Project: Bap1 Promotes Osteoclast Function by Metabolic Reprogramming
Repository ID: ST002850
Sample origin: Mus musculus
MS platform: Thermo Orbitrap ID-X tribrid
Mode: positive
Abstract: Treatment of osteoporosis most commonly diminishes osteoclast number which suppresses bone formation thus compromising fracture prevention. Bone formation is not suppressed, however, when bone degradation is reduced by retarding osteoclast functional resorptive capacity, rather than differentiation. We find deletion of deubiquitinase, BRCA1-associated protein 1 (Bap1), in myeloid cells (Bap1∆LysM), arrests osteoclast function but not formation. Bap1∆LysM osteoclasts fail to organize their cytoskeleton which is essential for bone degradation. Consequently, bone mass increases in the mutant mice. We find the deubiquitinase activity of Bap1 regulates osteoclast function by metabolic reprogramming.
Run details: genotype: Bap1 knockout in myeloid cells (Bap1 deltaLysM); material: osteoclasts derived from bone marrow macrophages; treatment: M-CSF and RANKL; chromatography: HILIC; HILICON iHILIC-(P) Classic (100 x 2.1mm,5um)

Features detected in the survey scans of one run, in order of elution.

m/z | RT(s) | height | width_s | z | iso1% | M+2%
128.107 | 12 | 1.4e4 | 10 | - | - | -
159.113 | 12 | 1.4e4 | 40 | - | - | -
127.087 | 12 | 1.4e4 | 40 | - | - | -
128.082 | 12 | 1.4e4 | 12 | - | - | -
96.044 | 12 | 1.4e4 | 32 | - | - | -
120.081 | 12 | 1.3e4 | 17 | - | - | -
191.104 | 12 | 1.3e4 | 36 | - | - | -
294.191 | 12 | 1.2e4 | 6 | - | - | -
178.123 | 12 | 1.2e4 | 38 | - | - | -
120.056 | 12 | 1.2e4 | 40 | - | - | -
140.082 | 12 | 1.2e4 | 38 | - | - | -
128.071 | 12 | 1.2e4 | 40 | - | - | -
129.066 | 12 | 1.2e4 | 29 | - | - | -
153.077 | 12 | 1.1e4 | 13 | - | - | -
152.107 | 12 | 1.1e4 | 38 | - | - | -
332.186 | 12 | 1.1e4 | 23 | - | - | -
141.066 | 12 | 1.1e4 | 12 | - | - | -
163.133 | 12 | 1.0e4 | 21 | - | - | -
136.076 | 12 | 1.0e4 | 12 | - | - | -
150.091 | 12 | 9.9e3 | 38 | - | - | -
109.101 | 12 | 9.5e3 | 38 | - | - | -
99.092 | 12 | 9.4e3 | 13 | - | - | -
137.071 | 12 | 9.3e3 | 31 | - | - | -
241.155 | 12 | 9.1e3 | 11 | - | - | -
192.102 | 12 | 9.0e3 | 11 | - | - | -
133.076 | 12 | 9.0e3 | 11 | - | - | -
168.102 | 12 | 8.9e3 | 15 | - | - | -
127.075 | 12 | 8.8e3 | 21 | - | - | -
209.128 | 12 | 8.7e3 | 15 | - | - | -
162.103 | 12 | 8.6e3 | 15 | - | - | -
136.087 | 12 | 8.6e3 | 38 | - | - | -
135.055 | 12 | 8.3e3 | 8 | - | - | -
117.066 | 12 | 8.3e3 | 23 | - | - | -
119.060 | 12 | 8.0e3 | 34 | - | - | -
138.055 | 12 | 7.6e3 | 17 | - | - | -
150.077 | 12 | 7.6e3 | 38 | - | - | -
173.082 | 12 | 7.5e3 | 11 | - | - | -
150.103 | 12 | 7.4e3 | 15 | - | - | -
428.275 | 12 | 6.6e3 | 13 | - | - | -
142.123 | 12 | 6.2e3 | 17 | - | - | -
155.082 | 12 | 6.2e3 | 27 | - | - | -
211.144 | 12 | 6.1e3 | 12 | - | - | -
204.138 | 12 | 6.0e3 | 21 | - | - | -
145.097 | 12 | 5.8e3 | 32 | - | - | -
167.093 | 12 | 5.6e3 | 13 | - | - | -
122.060 | 12 | 5.2e3 | 8 | - | - | -
268.154 | 12 | 4.6e3 | 28 | - | - | -
182.118 | 12 | 4.2e3 | 31 | - | - | -
123.080 | 14 | 1.2e5 | 15 | - | - | -
247.167 | 14 | 6.5e4 | 43 | 1 | 16 | -
100.076 | 14 | 4.9e4 | 42 | - | - | -
130.159 | 14 | 2.6e4 | 52 | - | - | -
173.478 | 14 | 2.3e4 | 10 | - | - | -
222.149 | 14 | 1.9e4 | 38 | - | - | -
86.096 | 14 | 1.8e4 | 38 | - | - | -
95.086 | 14 | 1.5e4 | 38 | - | - | -
244.191 | 14 | 1.5e4 | 38 | - | - | -
257.150 | 14 | 1.4e4 | 38 | - | - | -
239.149 | 14 | 1.4e4 | 11 | - | - | -
202.109 | 14 | 1.4e4 | 36 | - | - | -
194.118 | 14 | 1.3e4 | 38 | - | - | -
208.127 | 14 | 1.1e4 | 36 | - | - | -
203.085 | 14 | 1.1e4 | 38 | - | - | -
311.185 | 14 | 8.4e3 | 36 | - | - | -
139.112 | 14 | 8.3e3 | 38 | - | - | -
97.040 | 14 | 8.0e3 | 29 | - | - | -
251.164 | 14 | 7.9e3 | 30 | - | - | -
193.134 | 14 | 7.5e3 | 38 | - | - | -
127.050 | 14 | 7.4e3 | 34 | - | - | -
269.211 | 14 | 6.1e3 | 34 | - | - | -
234.206 | 14 | 5.8e3 | 34 | - | - | -
154.086 | 14 | 5.8e3 | 25 | - | - | -
360.238 | 14 | 5.5e3 | 25 | - | - | -
117.102 | 14 | 5.4e3 | 10 | - | - | -
432.259 | 14 | 5.4e3 | 21 | - | - | -
127.061 | 14 | 5.4e3 | 38 | - | - | -
422.275 | 14 | 5.1e3 | 11 | - | - | -
181.097 | 14 | 5.1e3 | 36 | - | - | -
195.102 | 14 | 5.0e3 | 8 | - | - | -
121.076 | 14 | 4.4e3 | 32 | - | - | -
210.149 | 14 | 3.3e3 | 13 | - | - | -
171.113 | 16 | 1.6e5 | 8 | 1 | 10 | -
91.029 | 16 | 1.4e5 | 49 | - | - | -
114.066 | 16 | 1.1e5 | 15 | - | - | -
127.073 | 16 | 4.1e4 | 40 | - | - | -
234.077 | 16 | 3.1e4 | 36 | - | - | -
151.087 | 16 | 2.6e4 | 40 | - | - | -
152.071 | 16 | 2.4e4 | 40 | - | - | -
158.154 | 16 | 2.1e4 | 40 | - | - | -
190.107 | 16 | 2.1e4 | 38 | - | - | -
130.086 | 16 | 1.1e4 | 40 | - | - | -
190.097 | 16 | 8.5e3 | 23 | - | - | -
168.065 | 16 | 8.4e3 | 36 | - | - | -
103.087 | 16 | 8.1e3 | 15 | - | - | -
186.124 | 16 | 7.9e3 | 13 | - | - | -
329.196 | 16 | 7.2e3 | 28 | - | - | -
140.071 | 16 | 6.5e3 | 36 | - | - | -
301.165 | 16 | 6.4e3 | 13 | - | - | -
161.082 | 16 | 6.2e3 | 38 | - | - | -
89.071 | 16 | 6.2e3 | 19 | - | - | -
237.123 | 16 | 5.9e3 | 36 | - | - | -
591.922 | 16 | 4.9e3 | 30 | - | - | -
158.118 | 16 | 4.7e3 | 15 | - | - | -
100.077 | 16 | 4.6e3 | 11 | - | - | -
118.086 | 18 | 1.9e4 | 43 | - | - | -
93.045 | 18 | 1.9e4 | 43 | - | - | -
75.055 | 18 | 1.8e4 | 38 | - | - | -
85.076 | 18 | 1.8e4 | 11 | - | - | -
174.077 | 18 | 1.6e4 | 36 | - | - | -
141.091 | 18 | 1.2e4 | 38 | - | - | -
212.128 | 18 | 1.1e4 | 36 | - | - | -
513.945 | 18 | 9.0e3 | 34 | - | - | -
165.102 | 18 | 8.5e3 | 38 | - | - | -
334.222 | 18 | 8.0e3 | 15 | - | - | -
200.128 | 18 | 7.6e3 | 36 | - | - | -
107.086 | 18 | 7.4e3 | 36 | - | - | -
177.096 | 18 | 7.0e3 | 34 | - | - | -
180.102 | 18 | 6.7e3 | 38 | - | - | -
212.164 | 18 | 6.2e3 | 38 | - | - | -
156.102 | 18 | 6.2e3 | 36 | - | - | -
147.092 | 18 | 6.0e3 | 27 | - | - | -
255.195 | 18 | 5.8e3 | 17 | - | - | -
387.199 | 18 | 5.8e3 | 32 | - | - | -
252.159 | 18 | 5.0e3 | 27 | - | - | -
133.101 | 18 | 3.9e3 | 30 | - | - | -
214.144 | 20 | 2.7e4 | 40 | - | - | -
112.051 | 20 | 1.8e4 | 40 | - | - | -
116.107 | 20 | 1.4e4 | 38 | - | - | -
126.055 | 20 | 1.3e4 | 38 | - | - | -
386.254 | 20 | 1.2e4 | 34 | - | - | -
195.138 | 20 | 1.1e4 | 38 | - | - | -
129.077 | 20 | 9.8e3 | 38 | - | - | -
161.096 | 20 | 8.1e3 | 36 | - | - | -
85.040 | 20 | 7.1e3 | 36 | - | - | -
300.202 | 20 | 6.2e3 | 36 | - | - | -
369.189 | 20 | 5.5e3 | 28 | - | - | -
230.175 | 20 | 4.8e3 | 21 | - | - | -
406.244 | 20 | 4.7e3 | 13 | - | - | -
172.097 | 20 | 4.5e3 | 17 | - | - | -
152.082 | 22 | 2.0e4 | 45 | - | - | -
231.124 | 22 | 1.0e4 | 36 | - | - | -
199.181 | 22 | 7.9e3 | 36 | - | - | -
164.107 | 22 | 6.6e3 | 38 | - | - | -
167.107 | 22 | 6.0e3 | 34 | - | - | -
93.070 | 22 | 4.8e3 | 32 | - | - | -
106.053 | 23 | 3.5e4 | 48 | - | - | -
120.066 | 23 | 1.5e4 | 38 | - | - | -
329.157 | 23 | 1.3e4 | 34 | - | - | -
139.050 | 23 | 9.7e3 | 36 | - | - | -
272.150 | 23 | 9.0e3 | 36 | - | - | -
302.196 | 23 | 7.5e3 | 32 | - | - | -
432.238 | 23 | 6.8e3 | 36 | - | - | -
139.988 | 23 | 5.2e3 | 19 | - | - | -
238.144 | 23 | 4.8e3 | 21 | - | - | -
327.217 | 23 | 4.6e3 | 13 | - | - | -
207.124 | 25 | 9.3e4 | 19 | - | - | -
104.071 | 25 | 8.9e4 | 13 | - | - | -
90.055 | 25 | 2.2e4 | 44 | - | - | -
308.091 | 25 | 1.1e4 | 36 | - | - | -
253.180 | 25 | 7.4e3 | 34 | - | - | -
275.277 | 25 | 6.6e3 | 32 | - | - | -
341.196 | 25 | 5.7e3 | 15 | - | - | -
405.200 | 25 | 5.6e3 | 32 | - | - | -
246.243 | 25 | 5.2e3 | 30 | - | - | -
93.034 | 25 | 5.2e3 | 13 | - | - | -
160.087 | 25 | 5.1e3 | 13 | - | - | -
171.113 | 27 | 1.7e5 | 13 | - | - | -
123.080 | 27 | 9.4e4 | 11 | - | - | -
104.037 | 27 | 4.7e4 | 48 | - | - | -
195.123 | 27 | 1.7e4 | 38 | - | - | -
149.071 | 27 | 9.3e3 | 36 | - | - | -
297.242 | 27 | 8.2e3 | 36 | - | - | -
186.112 | 27 | 8.0e3 | 36 | - | - | -
70.065 | 27 | 6.7e3 | 36 | - | - | -
115.070 | 27 | 6.6e3 | 28 | - | - | -
100.051 | 27 | 6.5e3 | 36 | - | - | -
126.074 | 27 | 6.3e3 | 27 | - | - | -
147.055 | 27 | 6.3e3 | 34 | - | - | -
106.048 | 27 | 6.1e3 | 19 | - | - | -
258.170 | 27 | 5.9e3 | 28 | - | - | -
135.055 | 27 | 5.4e3 | 23 | - | - | -
401.247 | 27 | 5.3e3 | 21 | - | - | -
297.170 | 27 | 4.8e3 | 15 | - | - | -
121.065 | 27 | 3.6e3 | 25 | - | - | -
422.238 | 27 | 3.4e3 | 21 | - | - | -
198.149 | 29 | 2.9e4 | 40 | - | - | -
122.081 | 29 | 1.5e4 | 38 | - | - | -
166.086 | 29 | 1.2e4 | 38 | - | - | -
185.092 | 29 | 1.1e4 | 38 | - | - | -
382.244 | 29 | 9.9e3 | 36 | - | - | -
418.244 | 29 | 5.9e3 | 23 | - | - | -
390.249 | 29 | 5.4e3 | 8 | - | - | -
96.081 | 29 | 3.6e3 | 17 | - | - | -
194.092 | 29 | 3.5e3 | 13 | - | - | -
236.164 | 29 | 3.4e3 | 21 | - | - | -
207.124 | 31 | 1.0e5 | 21 | - | - | -
104.071 | 31 | 9.5e4 | 23 | - | - | -
136.062 | 31 | 8.1e4 | 52 | 1 | 7 | -
99.055 | 31 | 6.1e4 | 30 | - | - | -
93.040 | 31 | 3.6e4 | 48 | - | - | -
95.060 | 31 | 3.0e4 | 42 | - | - | -
151.096 | 31 | 1.3e4 | 36 | - | - | -
143.082 | 31 | 1.2e4 | 38 | - | - | -
108.056 | 31 | 7.9e3 | 38 | - | - | -
150.066 | 31 | 7.0e3 | 36 | - | - | -
123.117 | 31 | 6.2e3 | 32 | - | - | -
103.131 | 31 | 5.8e3 | 34 | - | - | -
69.045 | 31 | 5.7e3 | 32 | - | - | -
283.154 | 31 | 5.3e3 | 23 | - | - | -
244.154 | 31 | 5.3e3 | 13 | - | - | -
250.051 | 31 | 4.8e3 | 28 | - | - | -
195.113 | 31 | 3.7e3 | 17 | - | - | -
214.099 | 31 | 3.7e3 | 19 | - | - | -
478.301 | 31 | 3.5e3 | 15 | - | - | -
385.222 | 31 | 3.4e3 | 13 | - | - | -
142.086 | 33 | 8.0e3 | 40 | - | - | -
271.154 | 33 | 7.2e3 | 38 | - | - | -
214.253 | 33 | 5.0e3 | 15 | - | - | -
681.483 | 33 | 4.8e3 | 27 | - | - | -
237.185 | 33 | 4.8e3 | 23 | - | - | -
570.457 | 33 | 3.8e3 | 27 | - | - | -
282.222 | 33 | 3.8e3 | 23 | - | - | -
169.097 | 35 | 1.0e4 | 40 | - | - | -
184.133 | 35 | 5.4e3 | 34 | - | - | -
183.113 | 35 | 3.9e3 | 21 | - | - | -
83.061 | 35 | 3.6e3 | 17 | - | - | -
212.102 | 35 | 3.5e3 | 13 | - | - | -
116.071 | 37 | 2.7e4 | 49 | - | - | -
167.081 | 37 | 9.1e3 | 40 | - | - | -
177.127 | 37 | 6.7e3 | 34 | - | - | -
283.175 | 37 | 6.6e3 | 36 | - | - | -
645.411 | 37 | 6.5e3 | 23 | - | - | -
209.117 | 37 | 6.0e3 | 36 | - | - | -
171.113 | 39 | 1.6e5 | 9 | - | - | -
146.980 | 39 | 1.3e5 | 8 | - | - | -
101.071 | 39 | 5.2e4 | 38 | - | - | -
81.045 | 39 | 4.8e4 | 54 | 1 | 8 | -
296.186 | 39 | 7.7e3 | 34 | - | - | -
254.140 | 39 | 6.2e3 | 30 | - | - | -
239.128 | 39 | 6.0e3 | 34 | - | - | -
228.123 | 39 | 3.8e3 | 8 | - | - | -
73.076 | 39 | 3.4e3 | 13 | - | - | -
125.071 | 41 | 9.1e4 | 15 | - | - | -
102.128 | 41 | 6.8e4 | 15 | - | - | -
296.258 | 41 | 1.7e4 | 9 | - | - | -
192.088 | 41 | 1.1e4 | 36 | - | - | -
188.070 | 41 | 7.5e3 | 36 | - | - | -
80.050 | 41 | 6.2e3 | 25 | - | - | -
279.232 | 41 | 4.9e3 | 21 | - | - | -
94.053 | 41 | 4.9e3 | 15 | - | - | -
172.072 | 41 | 4.8e3 | 9 | - | - | -
207.138 | 41 | 3.9e3 | 15 | - | - | -
262.238 | 41 | 3.6e3 | 10 | - | - | -
88.051 | 41 | 3.5e3 | 13 | - | - | -
166.097 | 42 | 4.6e4 | 40 | - | - | -
124.076 | 42 | 3.1e4 | 50 | - | - | -
116.143 | 42 | 2.5e4 | 38 | - | - | -
208.108 | 42 | 8.7e3 | 38 | - | - | -
163.087 | 42 | 5.6e3 | 11 | - | - | -
230.248 | 42 | 5.3e3 | 8 | - | - | -
422.275 | 42 | 3.8e3 | 15 | - | - | -
208.097 | 42 | 3.3e3 | 9 | - | - | -
165.113 | 44 | 4.6e4 | 44 | - | - | -
104.107 | 44 | 2.9e4 | 15 | - | - | -
141.113 | 44 | 1.8e4 | 38 | - | - | -
137.096 | 44 | 1.7e4 | 38 | - | - | -
225.135 | 44 | 1.4e4 | 34 | - | - | -
168.077 | 44 | 1.1e4 | 40 | - | - | -
154.061 | 44 | 8.9e3 | 36 | - | - | -
376.233 | 44 | 8.8e3 | 36 | - | - | -
250.144 | 44 | 5.1e3 | 36 | - | - | -
123.080 | 46 | 1.0e5 | 23 | - | - | -
111.080 | 46 | 2.1e4 | 38 | - | - | -
113.060 | 46 | 1.5e4 | 38 | - | - | -
153.091 | 46 | 1.2e4 | 38 | - | - | -
197.117 | 46 | 9.7e3 | 13 | - | - | -
119.086 | 46 | 8.7e3 | 36 | - | - | -
837.575 | 50 | 1.7e5 | 7 | - | - | -
839.590 | 50 | 1.7e5 | 7 | - | - | -
821.580 | 50 | 1.6e5 | 7 | 1 | 61 | -
764.543 | 50 | 1.4e5 | 7 | 1 | 47 | -
858.528 | 50 | 1.4e5 | 7 | 1 | 52 | -
783.565 | 50 | 1.3e5 | 7 | - | - | -
475.296 | 50 | 1.2e5 | 7 | - | - | -
785.544 | 50 | 1.2e5 | 10 | 1 | 38 | 46
819.565 | 50 | 1.1e5 | 7 | - | - | -
789.576 | 50 | 1.1e5 | 7 | - | - | -
835.560 | 50 | 9.6e4 | 7 | - | - | -
809.581 | 50 | 9.6e4 | 7 | - | - | -
823.596 | 50 | 8.4e4 | 8 | 1 | 64 | -
752.523 | 50 | 7.9e4 | 7 | - | - | -
807.565 | 50 | 7.6e4 | 7 | - | - | -
827.591 | 50 | 7.6e4 | 7 | 1 | 60 | -
821.533 | 50 | 7.3e4 | 7 | - | - | -
794.552 | 50 | 7.1e4 | 7 | - | - | -
824.545 | 50 | 7.0e4 | 8 | 1 | 47 | -
826.559 | 50 | 5.0e4 | 7 | - | - | -
763.560 | 50 | 4.3e4 | 7 | - | - | -
132.056 | 50 | 4.0e4 | 48 | - | - | -
400.244 | 50 | 4.0e4 | 17 | - | - | -
577.519 | 50 | 3.8e4 | 7 | - | - | -
93.174 | 50 | 2.6e4 | 7 | - | - | -
714.507 | 50 | 2.4e4 | 12 | - | - | -
385.274 | 51 | 1.7e5 | 8 | - | - | -
530.288 | 51 | 1.6e5 | 7 | 1 | 29 | -
356.262 | 51 | 1.6e5 | 8 | - | - | -
547.315 | 51 | 1.6e5 | 7 | - | - | -
704.508 | 51 | 1.5e5 | 7 | - | - | -
660.481 | 51 | 1.5e5 | 7 | - | - | -
555.402 | 51 | 1.4e5 | 7 | 1 | 31 | -
511.376 | 51 | 1.2e5 | 7 | - | - | -
361.274 | 51 | 1.2e5 | 12 | 1 | 23 | -
834.528 | 51 | 1.2e5 | 8 | 1 | 58 | -
599.428 | 51 | 1.1e5 | 8 | - | - | -
512.277 | 51 | 1.0e5 | 7 | - | - | -
515.362 | 51 | 1.0e5 | 7 | - | - | -
358.278 | 51 | 9.8e4 | 8 | - | - | -
387.289 | 51 | 9.4e4 | 8 | - | - | -
778.538 | 51 | 9.1e4 | 7 | 1 | 57 | -
559.303 | 51 | 9.0e4 | 7 | - | - | -
616.455 | 51 | 8.4e4 | 7 | - | - | -
601.325 | 51 | 7.6e4 | 7 | - | - | -
537.375 | 51 | 7.3e4 | 7 | 2 | 72 | -
627.535 | 51 | 6.5e4 | 8 | 1 | 34 | -
603.415 | 51 | 6.3e4 | 8 | - | - | -
573.330 | 51 | 4.7e4 | 8 | - | - | -
559.389 | 51 | 4.7e4 | 7 | - | - | -
372.293 | 51 | 4.6e4 | 8 | - | - | -
389.269 | 51 | 4.6e4 | 7 | - | - | -
556.303 | 51 | 3.9e4 | 7 | - | - | -
643.455 | 51 | 3.7e4 | 7 | - | - | -
344.262 | 51 | 3.6e4 | 7 | - | - | -
647.442 | 51 | 3.2e4 | 7 | - | - | -
701.232 | 51 | 2.7e4 | 8 | - | - | -
791.591 | 51 | 2.3e4 | 7 | - | - | -
107.060 | 51 | 2.2e4 | 41 | - | - | -
424.363 | 51 | 1.6e4 | 10 | - | - | -
363.220 | 53 | 1.6e5 | 7 | - | - | -
762.528 | 53 | 1.5e5 | 10 | 1 | 56 | -
784.512 | 53 | 1.2e5 | 10 | 1 | 35 | -
493.293 | 53 | 9.3e4 | 8 | - | - | -
542.196 | 53 | 9.0e4 | 7 | - | - | -
900.560 | 53 | 8.0e4 | 8 | - | - | -
928.590 | 53 | 7.9e4 | 8 | - | - | -
786.528 | 53 | 7.5e4 | 10 | 1 | 72 | -
539.277 | 53 | 7.1e4 | 7 | - | - | -
808.512 | 53 | 6.6e4 | 10 | 1 | 56 | -
930.606 | 53 | 6.5e4 | 7 | 1 | 62 | -
760.513 | 53 | 6.0e4 | 8 | 1 | 43 | -
880.591 | 53 | 5.2e4 | 7 | - | - | -
528.330 | 53 | 4.7e4 | 7 | - | - | -
576.330 | 53 | 4.5e4 | 7 | - | - | -
533.287 | 53 | 4.5e4 | 7 | - | - | -
509.287 | 53 | 4.5e4 | 8 | - | - | -
485.287 | 53 | 4.4e4 | 7 | - | - | -
625.519 | 53 | 4.0e4 | 10 | - | - | -
798.529 | 53 | 4.0e4 | 10 | - | - | -
926.576 | 53 | 3.6e4 | 7 | - | - | -
734.497 | 53 | 3.2e4 | 8 | - | - | -
337.274 | 53 | 3.0e4 | 8 | - | - | -
269.175 | 53 | 2.5e4 | 10 | - | - | -
528.862 | 53 | 2.5e4 | 7 | - | - | -
508.303 | 53 | 2.5e4 | 7 | - | - | -
526.293 | 53 | 2.3e4 | 8 | - | - | -
392.186 | 55 | 1.6e5 | 7 | - | - | -
590.382 | 55 | 1.1e5 | 8 | - | - | -
375.159 | 55 | 7.3e4 | 7 | - | - | -
358.270 | 55 | 6.7e4 | 7 | - | - | -
295.227 | 55 | 5.4e4 | 7 | - | - | -
544.340 | 55 | 5.0e4 | 7 | - | - | -
548.335 | 55 | 4.0e4 | 7 | - | - | -
335.106 | 55 | 3.8e4 | 7 | - | - | -
478.301 | 55 | 3.6e4 | 8 | - | - | -
123.100 | 55 | 3.0e4 | 52 | - | - | -
680.413 | 55 | 2.9e4 | 7 | - | - | -
251.128 | 56 | 1.5e5 | 8 | - | - | -
415.255 | 56 | 1.3e5 | 7 | - | - | -
344.254 | 56 | 1.1e5 | 7 | - | - | -
562.351 | 56 | 9.9e4 | 8 | - | - | -
518.324 | 56 | 7.6e4 | 8 | - | - | -
339.137 | 56 | 7.5e4 | 7 | - | - | -
572.299 | 56 | 6.6e4 | 10 | - | - | -
132.102 | 56 | 5.8e4 | 10 | - | - | -
616.398 | 56 | 5.7e4 | 7 | - | - | -
546.356 | 56 | 5.3e4 | 10 | - | - | -
622.387 | 56 | 4.1e4 | 7 | - | - | -
682.449 | 56 | 3.1e4 | 7 | - | - | -
227.128 | 56 | 2.6e4 | 13 | - | - | -
101.060 | 56 | 2.1e4 | 17 | - | - | -
512.344 | 58 | 1.1e5 | 7 | - | - | -
618.413 | 58 | 7.4e4 | 8 | - | - | -
341.305 | 58 | 5.0e4 | 7 | - | - | -
213.098 | 58 | 4.5e4 | 7 | - | - | -
316.223 | 60 | 1.1e5 | 7 | - | - | -
342.239 | 61 | 1.5e5 | 8 | - | - | -
690.505 | 61 | 1.2e5 | 10 | - | - | -
439.292 | 61 | 1.1e5 | 8 | - | - | -
325.122 | 61 | 8.9e4 | 10 | - | - | -
95.085 | 63 | 1.2e5 | 5 | - | - | -
118.065 | 65 | 1.5e5 | 13 | - | - | -
